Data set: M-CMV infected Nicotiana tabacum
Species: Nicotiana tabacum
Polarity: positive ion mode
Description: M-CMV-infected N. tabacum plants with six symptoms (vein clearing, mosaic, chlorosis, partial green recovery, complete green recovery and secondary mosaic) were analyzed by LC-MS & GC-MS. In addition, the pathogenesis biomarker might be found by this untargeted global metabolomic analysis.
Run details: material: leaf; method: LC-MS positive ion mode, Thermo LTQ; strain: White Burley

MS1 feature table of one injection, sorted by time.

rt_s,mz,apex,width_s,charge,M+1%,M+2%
35,560.9,3.0e4,3,-,-,-
35,703.8,2.6e4,5,-,-,-
35,432.0,2.3e4,6,-,-,-
35,688.1,2.1e4,6,-,-,-
35,882.5,2.0e4,6,-,-,-
35,816.7,2.0e4,7,-,-,-
35,553.9,1.9e4,5,-,-,-
35,400.2,1.7e4,6,-,-,-
35,142.1,1.7e4,5,-,-,-
35,644.2,1.7e4,3,-,-,-
35,897.3,1.6e4,4,-,-,-
35,722.0,1.6e4,3,-,-,-
35,673.7,1.5e4,2,-,-,-
35,482.9,1.5e4,3,-,-,-
35,964.3,1.4e4,6,-,-,-
35,682.6,1.4e4,7,-,-,-
35,783.9,1.3e4,5,-,-,-
35,738.4,1.3e4,2,-,-,-
35,714.8,1.3e4,3,-,-,-
35,833.4,1.2e4,3,-,-,-
35,568.7,1.2e4,4,-,-,-
35,976.0,1.1e4,3,-,-,-
36,346.2,3.4e4,3,-,-,-
36,689.8,1.7e4,3,-,-,-
36,520.3,1.5e4,7,-,-,-
36,418.7,1.3e4,4,-,-,-
36,583.9,1.2e4,5,-,-,-
36,919.0,1.1e4,6,-,-,-
36,673.1,1.0e4,5,-,-,-
36,499.0,2.0e4,2,-,-,-
36,504.0,1.6e4,4,-,-,-
36,515.0,1.5e4,3,-,-,-
36,214.9,1.2e4,3,-,-,-
36,698.9,1.1e4,8,-,-,-
36,538.0,9.9e3,2,-,-,-
36,300.7,5.6e4,2,-,-,-
36,580.7,2.2e4,3,-,-,-
36,430.4,2.1e4,3,-,-,-
36,651.1,2.0e4,4,-,-,-
36,284.3,1.4e4,4,-,-,-
36,866.6,1.4e4,3,-,-,-
36,455.0,1.3e4,3,-,-,-
36,800.0,1.2e4,3,-,-,-
36,955.7,1.2e4,4,-,-,-
36,720.6,1.2e4,3,-,-,-
36,497.9,1.1e4,5,-,-,-
36,985.0,1.1e4,4,-,-,-
36,850.0,1.1e4,4,1,76,-
36,289.0,1.1e4,4,-,-,-
36,684.1,1.1e4,3,-,-,-
36,796.9,1.0e4,2,-,-,-
36,189.9,1.0e4,3,-,-,-
36,907.6,9.4e3,3,-,-,-
37,252.9,5.1e4,3,-,-,-
37,285.0,2.7e4,3,-,-,-
37,204.8,2.6e4,5,-,-,-
37,564.9,2.3e4,1,-,-,-
37,172.9,2.3e4,3,-,-,-
37,664.8,1.9e4,2,1,58,-
37,842.8,1.6e4,7,-,-,-
37,382.9,1.6e4,3,-,-,-
37,567.0,1.6e4,3,-,-,-
37,666.9,1.6e4,2,-,-,-
37,437.0,1.5e4,3,-,-,-
37,255.0,1.5e4,2,-,-,-
37,302.1,1.4e4,3,-,-,-
37,353.0,1.2e4,5,-,-,-
37,946.6,1.2e4,3,-,-,-
37,611.7,9.8e3,8,-,-,-
37,518.9,3.6e4,2,1,35,-
37,520.9,3.4e4,2,-,-,-
37,406.9,3.1e4,1,-,-,-
37,466.8,2.7e4,3,-,-,-
37,686.9,2.5e4,7,-,-,-
37,435.0,2.5e4,3,-,-,-
37,650.8,2.3e4,2,-,-,-
37,634.5,2.3e4,5,-,-,-
37,339.1,2.2e4,2,-,-,-
37,833.0,2.1e4,3,-,-,-
37,299.1,2.0e4,2,-,-,-
37,618.2,2.0e4,9,-,-,-
37,604.7,1.9e4,2,-,-,-
37,788.7,1.9e4,4,-,-,-
37,648.8,1.6e4,3,-,-,-
37,581.0,1.6e4,3,-,-,-
37,818.8,1.6e4,4,-,-,-
37,802.8,1.5e4,2,-,-,-
37,732.7,1.5e4,3,-,-,-
37,540.8,1.5e4,4,-,-,-
37,864.9,1.4e4,3,-,-,-
37,607.3,1.3e4,6,-,-,-
37,810.8,1.3e4,2,-,-,-
37,969.7,1.2e4,5,-,-,-
37,886.8,1.2e4,3,-,-,-
37,750.8,1.2e4,4,-,-,-
37,535.9,1.0e4,3,-,-,-
38,588.7,4.7e4,3,-,-,-
38,112.0,4.0e4,4,-,-,-
38,506.7,3.5e4,2,-,-,-
38,491.0,3.0e4,3,-,-,-
38,674.7,2.9e4,4,-,-,-
38,672.6,2.8e4,3,-,-,-
38,718.6,2.7e4,3,-,-,-
38,656.6,2.7e4,2,-,-,-
38,740.7,2.5e4,3,-,-,-
38,756.8,2.4e4,3,-,-,-
38,590.9,2.3e4,2,-,-,-
38,628.1,2.2e4,2,-,-,-
38,742.0,2.2e4,4,-,-,-
38,405.9,2.1e4,2,-,-,-
38,824.8,1.9e4,2,1,68,-
38,640.7,1.8e4,5,-,-,-
38,423.0,1.7e4,4,-,-,-
38,634.8,1.7e4,3,-,-,-
38,908.7,1.6e4,2,-,-,-
38,804.7,1.5e4,2,-,-,-
38,826.6,1.5e4,2,-,-,-
38,624.7,1.4e4,3,-,-,-
38,726.6,1.4e4,4,-,-,-
38,636.7,1.3e4,4,-,-,-
38,800.9,1.3e4,2,-,-,-
38,652.2,1.2e4,4,-,-,-
38,992.6,1.2e4,4,-,-,-
38,671.7,1.1e4,3,-,-,-
38,882.9,1.1e4,2,-,-,-
38,968.4,1.1e4,3,-,-,-
38,858.8,1.1e4,4,-,-,-
38,510.9,5.2e4,2,-,-,-
38,427.0,4.6e4,3,-,-,-
38,594.8,4.3e4,2,-,-,-
38,712.6,4.0e4,2,-,-,-
38,678.7,3.8e4,2,1,40,-
38,630.7,3.8e4,2,-,-,-
38,716.5,3.8e4,2,-,-,-
38,796.6,3.7e4,2,-,-,-
38,462.6,3.3e4,1,-,-,-
38,878.6,3.3e4,2,1,37,-
38,190.9,3.0e4,2,-,-,-
38,464.8,3.0e4,2,-,-,-
38,632.7,3.0e4,2,-,-,-
38,880.6,2.9e4,2,-,-,-
38,512.9,2.5e4,9,-,-,-
38,378.8,2.3e4,3,-,-,-
38,838.8,2.3e4,2,-,-,-
38,762.7,2.2e4,2,1,71,-
38,297.0,2.2e4,3,-,-,-
38,764.7,2.1e4,2,1,38,-
38,211.0,2.1e4,2,-,-,-
38,963.7,2.0e4,3,-,-,-
38,962.4,2.0e4,2,-,-,-
38,714.6,2.0e4,2,-,-,-
38,922.6,1.8e4,2,1,52,-
38,695.8,1.6e4,3,-,-,-
38,848.5,1.5e4,3,-,-,-
38,731.8,1.4e4,3,-,-,-
38,755.6,1.3e4,8,-,-,-
38,747.7,1.3e4,4,-,-,-
38,960.4,1.2e4,3,-,-,-
38,965.7,1.2e4,2,-,-,-
38,981.6,9.4e3,3,-,-,-
38,544.1,5.1e4,3,-,-,-
38,259.0,4.3e4,2,-,-,-
38,700.6,4.3e4,2,-,-,-
38,784.7,4.0e4,2,1,29,-
38,608.6,3.7e4,2,-,-,-
38,526.7,3.7e4,2,-,-,-
38,702.6,3.5e4,3,-,-,-
38,680.7,3.2e4,2,-,-,-
38,536.8,3.2e4,2,-,-,-
38,274.9,3.0e4,2,-,-,-
38,295.0,3.0e4,3,-,-,-
38,358.9,2.9e4,2,-,-,-
38,774.7,2.6e4,3,-,-,-
38,936.4,2.6e4,2,-,-,-
38,108.9,2.5e4,3,-,-,-
38,875.9,2.5e4,2,1,56,-
38,596.8,2.5e4,2,-,-,-
38,828.5,2.2e4,2,-,-,-
38,503.0,2.1e4,9,-,-,-
38,860.6,1.8e4,5,-,-,-
38,845.9,1.8e4,2,1,59,-
38,780.7,1.8e4,5,-,-,-
38,836.7,1.8e4,2,-,-,-
38,704.8,1.7e4,3,-,-,-
38,877.7,1.7e4,2,-,-,-
38,668.8,1.7e4,8,-,-,-
38,612.7,1.6e4,4,1,44,-
38,754.9,1.5e4,3,-,-,-
38,798.5,1.5e4,2,-,-,-
38,787.8,1.4e4,3,-,-,-
38,941.7,1.3e4,2,-,-,-
38,951.8,1.3e4,4,-,-,-
38,736.8,1.3e4,3,-,-,-
38,709.6,1.2e4,4,-,-,-
38,914.6,1.1e4,5,-,-,-
38,585.8,1.1e4,4,-,-,-
38,829.9,1.1e4,3,-,-,-
38,729.0,1.1e4,3,-,-,-
38,843.5,1.0e4,2,-,-,-
38,949.7,1.0e4,2,-,-,-
38,822.6,9.4e3,2,-,-,-
39,189.1,3.1e4,2,-,-,-
39,620.7,2.7e4,3,-,-,-
39,610.8,2.6e4,2,-,-,-
39,768.8,2.0e4,2,-,-,-
39,586.9,1.9e4,5,-,-,-
39,660.6,1.8e4,2,-,-,-
39,500.9,1.8e4,1,-,-,-
39,690.8,1.7e4,2,-,-,-
39,662.6,1.6e4,2,-,-,-
39,957.6,1.6e4,2,-,-,-
39,872.7,1.5e4,4,-,-,-
39,265.1,1.4e4,3,-,-,-
39,938.4,1.4e4,3,1,84,-
39,751.6,1.4e4,2,-,-,-
39,743.8,1.3e4,2,-,-,-
39,742.8,1.3e4,2,-,-,-
39,915.8,1.2e4,4,-,-,-
39,740.1,1.1e4,2,-,-,-
39,935.6,1.1e4,3,-,-,-
39,819.7,1.0e4,3,-,-,-
39,370.9,9.7e3,4,-,-,-
39,677.8,9.3e3,2,-,-,-
39,865.6,9.3e3,2,-,-,-
39,311.0,5.5e4,2,-,-,-
39,173.1,4.7e4,2,-,-,-
39,287.1,3.2e4,1,-,-,-
39,142.0,2.4e4,2,-,-,-
39,223.1,2.0e4,5,-,-,-
39,592.9,1.3e4,3,-,-,-
39,174.0,1.1e4,6,-,-,-
39,387.0,9.5e3,1,-,-,-
40,338.2,3.4e4,4,-,-,-
40,277.1,2.7e4,2,-,-,-
40,306.4,9.5e3,3,-,-,-
41,356.2,4.9e4,2,-,-,-
41,201.2,4.8e4,3,-,-,-
41,152.1,4.6e4,3,-,-,-
41,151.1,4.2e4,9,-,-,-
41,307.1,2.7e4,2,-,-,-
41,350.2,1.4e4,3,1,29,-
41,285.2,9.7e3,4,-,-,-
41,286.0,5.0e4,3,-,-,-
41,335.0,4.2e4,3,-,-,-
41,101.1,2.5e4,27,-,-,-
41,294.9,2.1e4,2,-,-,-
41,332.2,1.8e4,3,-,-,-
41,355.4,1.2e4,4,-,-,-
41,333.8,1.2e4,2,-,-,-
41,530.3,1.2e4,2,-,-,-
41,428.1,1.0e4,5,-,-,-
42,246.3,4.6e4,2,-,-,-
42,265.1,4.5e4,1,1,27,19
42,183.1,1.2e4,5,-,-,-
42,145.1,4.5e4,3,-,-,-
42,258.2,3.0e4,2,1,18,-
42,177.1,2.9e4,3,-,-,-
42,203.1,2.8e4,5,-,-,-
42,220.1,2.4e4,3,-,-,-
42,194.3,1.5e4,2,-,-,-
42,248.2,1.2e4,3,-,-,-
42,108.1,1.1e4,10,-,-,-
42,97.0,1.1e4,5,-,-,-
42,195.1,2.1e4,4,-,-,-
42,140.1,1.3e4,4,-,-,-
43,256.3,2.4e4,3,-,-,-
43,192.2,1.7e4,4,-,-,-
43,143.1,2.5e4,10,-,-,-
43,127.1,2.2e4,4,-,-,-
43,129.1,1.9e4,3,-,-,-
43,100.0,1.8e4,3,-,-,-
43,247.2,1.5e4,3,-,-,-
44,228.1,2.8e4,6,1,21,-
44,165.1,1.7e4,3,-,-,-
44,125.0,1.4e4,5,-,-,-
44,111.0,1.4e4,6,-,-,-
44,110.1,1.2e4,4,-,-,-
44,160.1,5.5e4,2,-,-,-
44,360.1,3.8e4,2,-,-,-
44,213.0,2.1e4,2,-,-,-
44,196.1,1.4e4,6,-,-,-
44,132.1,4.8e4,2,-,-,-
45,373.3,5.4e4,3,-,-,-
45,532.3,1.5e4,2,-,-,-
45,197.3,1.5e4,5,-,-,-
45,394.0,1.4e4,2,-,-,-
45,337.2,1.2e4,2,-,-,-
45,417.0,2.5e4,2,1,19,9
45,233.4,1.5e4,2,-,-,-
45,346.2,1.2e4,3,-,-,-
46,222.1,3.5e4,4,-,-,-
46,369.5,2.2e4,3,-,-,-
46,99.0,2.2e4,11,-,-,-
47,372.2,2.8e4,2,-,-,-
47,244.2,2.3e4,2,-,-,-
48,225.0,3.1e4,2,-,-,-
48,91.0,1.9e4,32,-,-,-
48,104.1,4.8e4,2,-,-,-
48,224.2,2.3e4,3,-,-,-
48,215.1,1.3e4,3,-,-,-
48,271.3,1.3e4,6,-,-,-
48,301.8,1.6e4,2,-,-,-
48,220.1,1.1e4,3,-,-,-
49,277.3,4.5e4,5,-,-,-
49,293.2,3.9e4,2,-,-,-
49,240.2,1.7e4,3,-,-,-
49,218.1,1.1e4,3,-,-,-
49,302.2,9.7e3,4,-,-,-
49,543.4,9.5e3,2,-,-,-
49,250.0,9.3e3,6,-,-,-
49,522.2,1.9e4,3,1,24,-
50,278.5,2.9e4,4,-,-,-
50,269.2,2.1e4,2,1,31,-
50,669.2,1.6e4,2,1,22,-
50,588.7,9.7e3,2,-,-,-
50,123.1,2.3e4,6,-,-,-
50,232.2,9.5e3,3,-,-,-
50,154.0,3.8e4,3,-,-,-
51,306.1,2.8e4,2,-,-,-
51,262.1,1.1e4,2,-,-,-
51,273.1,2.0e4,2,-,-,-
51,380.0,1.9e4,4,1,25,-
51,343.2,9.6e3,2,-,-,-
52,190.2,3.5e4,3,-,-,-
52,182.1,3.1e4,6,-,-,-
52,241.4,9.5e3,5,-,-,-
52,584.0,5.1e4,7,1,19,-
52,267.2,3.0e4,2,-,-,-
52,405.1,1.6e4,5,1,28,11
52,344.3,1.4e4,2,1,31,-
52,177.1,1.1e4,4,-,-,-
52,228.1,1.1e4,3,-,-,-
53,206.2,4.1e4,5,-,-,-
53,157.0,3.9e4,3,1,21,-
53,248.0,3.9e4,5,-,-,-
53,203.1,3.0e4,2,-,-,-
53,245.3,2.7e4,3,-,-,-
53,436.9,2.7e4,3,1,14,11
53,236.2,2.1e4,2,-,-,-
53,178.1,1.4e4,2,-,-,-
53,419.9,9.5e3,2,-,-,-
53,166.9,3.4e4,3,-,-,-
53,325.1,1.7e4,4,1,32,-
53,571.1,1.4e4,2,1,46,-
53,320.0,1.4e4,4,-,-,-
54,209.0,1.6e4,3,-,-,-
54,269.8,1.4e4,1,-,-,-
55,413.9,3.0e4,2,1,15,11
55,276.2,9.4e3,3,-,-,-
56,88.1,2.2e4,5,-,-,-
56,284.2,2.4e4,2,-,-,-
56,341.2,1.7e4,3,-,-,-
56,218.2,1.6e4,3,-,-,-
56,260.2,1.1e4,5,-,-,-
57,208.1,1.1e4,8,-,-,-
57,487.1,4.6e4,1,1,21,-
57,396.0,3.2e4,2,1,20,9
57,234.1,1.8e4,14,-,-,-
57,395.3,1.3e4,3,-,-,-
57,390.4,1.1e4,3,-,-,-
58,235.0,3.1e4,2,-,-,-
58,515.5,2.5e4,2,1,29,9
58,192.1,2.3e4,2,-,-,-
58,313.3,1.3e4,3,-,-,-
58,233.2,1.0e4,3,-,-,-
59,391.2,2.1e4,23,-,-,-
59,100.1,1.9e4,2,-,-,-
59,303.5,1.4e4,6,-,-,-
60,86.1,4.5e4,2,-,-,-
60,174.1,3.4e4,3,-,-,-
60,217.2,3.3e4,2,-,-,-
60,346.1,1.7e4,2,1,21,-
61,176.1,2.4e4,2,-,-,-
61,302.2,1.8e4,2,-,-,-
61,124.0,3.0e4,21,-,-,-
61,281.2,9.5e3,11,-,-,-
61,238.2,1.2e4,5,-,-,-
61,298.2,9.8e3,3,-,-,-
62,194.2,2.9e4,2,-,-,-
62,189.1,1.0e4,3,-,-,-
63,254.0,1.9e4,2,-,-,-
63,253.1,1.1e4,3,-,-,-
63,248.2,1.0e4,6,-,-,-
63,584.0,2.0e4,3,1,24,-
63,134.1,1.8e4,3,-,-,-
63,128.1,1.6e4,2,-,-,-
64,235.1,2.2e4,2,-,-,-
64,427.0,4.9e4,2,1,30,11
64,296.9,3.8e4,1,-,-,-
64,245.1,1.6e4,2,-,-,-
64,222.1,1.2e4,5,-,-,-
64,736.1,1.6e4,2,-,-,-
65,447.8,2.0e4,1,-,-,-
65,515.5,1.8e4,2,1,37,-
65,316.1,1.2e4,2,-,-,-
66,284.2,1.3e4,2,-,-,-
66,517.6,1.0e4,3,-,-,-
67,307.0,3.3e4,2,-,-,-
67,451.2,2.6e4,2,-,-,-
67,515.1,1.3e4,3,-,-,-
